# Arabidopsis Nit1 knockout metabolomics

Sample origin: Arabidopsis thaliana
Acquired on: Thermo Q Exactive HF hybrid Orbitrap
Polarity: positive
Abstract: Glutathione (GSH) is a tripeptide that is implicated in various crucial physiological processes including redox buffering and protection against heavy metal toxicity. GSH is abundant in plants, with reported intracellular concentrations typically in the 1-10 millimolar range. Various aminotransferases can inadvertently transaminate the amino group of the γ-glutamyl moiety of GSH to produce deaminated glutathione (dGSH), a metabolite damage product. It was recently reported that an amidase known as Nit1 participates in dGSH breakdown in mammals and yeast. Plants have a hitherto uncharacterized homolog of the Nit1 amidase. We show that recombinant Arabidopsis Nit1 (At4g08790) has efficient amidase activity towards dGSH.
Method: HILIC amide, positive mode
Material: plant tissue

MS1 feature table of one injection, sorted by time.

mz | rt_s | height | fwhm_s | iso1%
337.1245 | 548 | 8.8e5 | 5 | -
205.0823 | 548 | 6.9e6 | 4 | 7
358.2105 | 548 | 1.5e6 | 2 | -
323.1091 | 548 | 1.2e6 | 4 | -
148.0606 | 548 | 5.8e6 | 12 | -
98.9843 | 548 | 5.2e6 | 7 | -
342.1401 | 548 | 2.9e6 | 3 | -
410.1661 | 548 | 1.5e6 | 2 | -
372.2006 | 548 | 1.1e6 | 2 | -
190.1322 | 548 | 9.6e5 | 2 | -
188.1509 | 548 | 9.5e5 | 2 | -
219.0978 | 549 | 6.2e6 | 7 | -
252.1080 | 549 | 3.5e6 | 3 | -
360.1507 | 549 | 1.5e6 | 4 | -
270.1006 | 549 | 1.3e6 | 3 | -
301.1229 | 549 | 9.5e5 | 3 | -
344.1345 | 549 | 1.8e6 | 2 | -
276.1194 | 550 | 8.1e6 | 3 | 14
130.0865 | 550 | 7.7e6 | 3 | 7
190.1575 | 550 | 4.7e6 | 3 | -
84.0809 | 550 | 3.1e6 | 3 | -
189.8783 | 550 | 1.1e6 | 3 | -
220.0820 | 550 | 4.1e6 | 7 | -
142.0266 | 550 | 2.9e6 | 9 | -
259.0928 | 550 | 2.4e6 | 8 | -
233.1611 | 550 | 1.1e6 | 5 | -
144.1384 | 550 | 9.0e5 | 2 | -
128.0708 | 551 | 5.8e6 | 3 | 4
277.1034 | 551 | 5.0e6 | 8 | 12
184.0281 | 551 | 2.6e6 | 2 | -
238.0923 | 551 | 2.4e6 | 7 | -
84.0445 | 551 | 2.1e6 | 13 | -
290.0988 | 551 | 1.1e6 | 5 | -
123.5943 | 551 | 7.2e6 | 2 | -
395.1301 | 551 | 2.2e6 | 4 | -
132.1326 | 551 | 1.9e6 | 6 | -
124.0959 | 551 | 1.2e6 | 2 | -
360.0705 | 551 | 1.0e6 | 3 | -
248.0769 | 551 | 9.2e5 | 5 | -
550.1986 | 552 | 1.9e6 | 3 | 20
244.1661 | 552 | 1.4e6 | 3 | -
123.5944 | 552 | 7.7e6 | 2 | -
434.1873 | 552 | 4.6e6 | 3 | 16
417.1608 | 552 | 1.4e6 | 3 | -
256.0854 | 553 | 5.8e6 | 3 | 8
255.1079 | 553 | 9.3e5 | 3 | -
250.0924 | 553 | 6.4e6 | 7 | 10
293.0983 | 553 | 3.6e6 | 8 | 9
72.0809 | 553 | 2.8e6 | 1 | -
184.0833 | 553 | 2.5e6 | 6 | -
266.0875 | 553 | 1.8e6 | 6 | -
189.1703 | 553 | 1.8e6 | 3 | -
177.0872 | 553 | 1.3e6 | 4 | -
439.1428 | 553 | 1.2e6 | 3 | -
492.1929 | 553 | 1.1e6 | 3 | -
77.5267 | 553 | 1.1e6 | 8 | -
231.0980 | 553 | 9.8e5 | 7 | -
89.1075 | 554 | 7.6e6 | 1 | 7
260.1720 | 554 | 1.7e6 | 3 | -
235.0928 | 555 | 1.2e6 | 4 | -
293.1067 | 555 | 1.1e6 | 8 | -
312.1185 | 556 | 2.1e6 | 8 | -
364.1178 | 557 | 2.9e6 | 2 | -
431.2618 | 557 | 1.6e6 | 4 | 24
263.1718 | 557 | 4.7e6 | 5 | 12
204.0870 | 557 | 2.6e6 | 4 | 7
338.1561 | 557 | 1.4e6 | 6 | -
205.0822 | 558 | 6.9e6 | 3 | 8
295.0599 | 558 | 2.3e6 | 3 | 11
296.0300 | 558 | 1.2e6 | 3 | -
103.0584 | 559 | 6.9e6 | 4 | 10
165.0737 | 559 | 2.9e6 | 4 | -
74.0602 | 559 | 2.2e6 | 7 | -
347.1405 | 559 | 1.7e6 | 4 | 9
74.0238 | 559 | 1.7e6 | 4 | -
157.0745 | 560 | 2.1e6 | 7 | 8
111.0554 | 560 | 1.4e6 | 6 | -
100.0758 | 561 | 7.7e6 | 2 | -
232.1198 | 561 | 1.1e6 | 3 | -
170.0926 | 562 | 7.1e6 | 4 | 8
420.1633 | 562 | 1.4e6 | 2 | -
219.0978 | 562 | 1.3e6 | 3 | -
310.1328 | 562 | 8.6e5 | 3 | -
343.1239 | 562 | 6.7e6 | 3 | 15
118.0864 | 562 | 2.9e6 | 31 | -
365.1057 | 562 | 1.7e6 | 2 | -
261.1198 | 562 | 1.5e6 | 2 | -
181.0709 | 562 | 1.3e6 | 3 | -
476.1616 | 562 | 1.2e6 | 2 | -
304.1507 | 562 | 1.1e6 | 3 | -
388.1818 | 562 | 1.1e6 | 2 | -
259.1292 | 562 | 1.0e6 | 3 | -
217.1186 | 563 | 3.3e6 | 2 | -
277.1510 | 563 | 1.8e6 | 2 | 8
200.1032 | 563 | 9.9e5 | 2 | -
307.1979 | 563 | 1.7e6 | 3 | -
262.2128 | 563 | 9.5e5 | 2 | -
248.1973 | 563 | 1.5e6 | 3 | -
70.0654 | 564 | 2.3e6 | 2 | -
174.4826 | 564 | 1.8e6 | 2 | -
175.7589 | 564 | 1.7e6 | 2 | -
284.0802 | 564 | 1.0e6 | 2 | -
158.0926 | 565 | 5.9e6 | 5 | 5
523.3431 | 565 | 3.4e6 | 3 | 28
172.3239 | 565 | 1.7e6 | 3 | -
157.1085 | 565 | 1.2e6 | 3 | -
197.1015 | 565 | 1.1e6 | 3 | -
177.9834 | 565 | 1.9e6 | 4 | -
172.3216 | 565 | 1.8e6 | 5 | -
191.0663 | 566 | 1.0e6 | 4 | -
114.1028 | 566 | 1.9e6 | 8 | -
112.0871 | 566 | 9.2e5 | 7 | -
109.0286 | 567 | 7.0e6 | 3 | 9
175.1051 | 567 | 2.4e6 | 5 | -
207.0055 | 567 | 1.1e6 | 3 | -
243.0268 | 567 | 3.1e6 | 3 | -
174.4843 | 567 | 1.4e6 | 5 | -
175.7573 | 567 | 1.3e6 | 4 | -
191.1394 | 567 | 1.1e6 | 3 | -
325.1134 | 568 | 4.2e6 | 3 | 11
146.1653 | 568 | 4.0e6 | 5 | -
97.0286 | 568 | 3.1e6 | 3 | -
343.1240 | 568 | 3.0e6 | 3 | -
85.0286 | 568 | 2.5e6 | 3 | -
127.0392 | 568 | 2.2e6 | 3 | -
145.0497 | 568 | 2.0e6 | 3 | -
163.0603 | 568 | 1.9e6 | 2 | -
205.1300 | 568 | 1.9e6 | 6 | -
505.1767 | 568 | 1.2e6 | 2 | -
527.1589 | 568 | 9.8e5 | 3 | -
218.1504 | 568 | 9.2e5 | 3 | -
306.2028 | 568 | 8.8e5 | 4 | -
350.2289 | 568 | 3.3e6 | 3 | -
307.1615 | 568 | 1.8e6 | 6 | -
244.0933 | 569 | 1.1e6 | 3 | -
275.0531 | 569 | 1.1e6 | 3 | -
351.2132 | 569 | 3.1e6 | 6 | 13
221.1499 | 569 | 2.7e6 | 7 | -
246.1816 | 569 | 1.5e6 | 3 | -
651.2829 | 569 | 1.6e6 | 2 | -
276.1195 | 569 | 1.5e6 | 3 | -
84.0809 | 570 | 5.9e6 | 2 | 6
129.1024 | 570 | 1.9e6 | 4 | -
786.1655 | 570 | 1.3e6 | 3 | 40
284.0803 | 570 | 9.0e5 | 3 | -
289.1512 | 570 | 9.7e5 | 4 | -
158.0273 | 571 | 5.2e6 | 4 | -
214.1021 | 571 | 9.3e5 | 15 | -
304.2235 | 572 | 4.0e6 | 5 | 15
318.2029 | 572 | 1.6e6 | 3 | 19
393.2350 | 573 | 5.6e6 | 4 | 18
134.0945 | 573 | 8.9e5 | 3 | -
134.1006 | 573 | 6.4e6 | 4 | 8
146.1654 | 573 | 4.5e6 | 7 | 9
70.0653 | 573 | 4.0e6 | 3 | -
260.0535 | 573 | 3.2e6 | 2 | -
409.2298 | 573 | 2.2e6 | 3 | 14
316.1637 | 573 | 1.3e6 | 3 | -
88.0759 | 574 | 3.7e6 | 3 | -
273.1197 | 574 | 2.1e6 | 4 | 17
262.1037 | 575 | 1.7e6 | 5 | 12
102.0551 | 575 | 7.1e6 | 3 | -
247.1404 | 575 | 2.6e6 | 3 | -
74.0966 | 575 | 2.2e6 | 29 | -
264.1922 | 575 | 1.6e6 | 2 | -
98.9843 | 575 | 1.5e6 | 6 | -
367.1399 | 575 | 1.1e6 | 13 | -
131.1293 | 576 | 6.0e6 | 7 | -
204.1346 | 576 | 4.2e6 | 3 | 9
203.1029 | 576 | 3.4e6 | 14 | -
375.1988 | 576 | 1.6e6 | 2 | 7
237.0161 | 576 | 1.4e6 | 4 | 6
273.0373 | 576 | 1.4e6 | 4 | -
73.2939 | 576 | 1.0e6 | 6 | -
437.2247 | 576 | 8.6e5 | 4 | 23
219.0056 | 576 | 1.3e6 | 4 | -
138.0894 | 576 | 1.1e6 | 5 | -
424.1025 | 577 | 1.0e6 | 3 | 16
129.1024 | 577 | 2.2e6 | 4 | -
358.1614 | 577 | 1.7e6 | 2 | 18
326.1272 | 578 | 6.0e6 | 8 | 13
100.0758 | 579 | 7.5e6 | 7 | -
304.1871 | 579 | 6.4e6 | 3 | 14
360.1505 | 579 | 7.3e6 | 3 | 12
102.0551 | 579 | 5.0e6 | 2 | -
343.1241 | 579 | 1.7e6 | 3 | -
365.1060 | 579 | 1.1e6 | 3 | 12
119.0817 | 580 | 3.1e6 | 4 | 5
471.1827 | 580 | 2.6e6 | 5 | 20
286.1401 | 580 | 2.2e6 | 3 | 15
302.1174 | 581 | 1.8e6 | 3 | 15
250.0938 | 581 | 9.8e5 | 3 | -
332.5622 | 581 | 3.4e6 | 3 | 26
136.0620 | 581 | 1.2e6 | 4 | -
184.0637 | 581 | 1.2e6 | 5 | -
184.0811 | 581 | 9.4e5 | 10 | 8
279.1554 | 581 | 9.0e5 | 4 | -
318.1300 | 581 | 6.0e6 | 9 | 11
123.0554 | 581 | 4.0e6 | 6 | 8
131.1293 | 581 | 3.6e6 | 9 | -
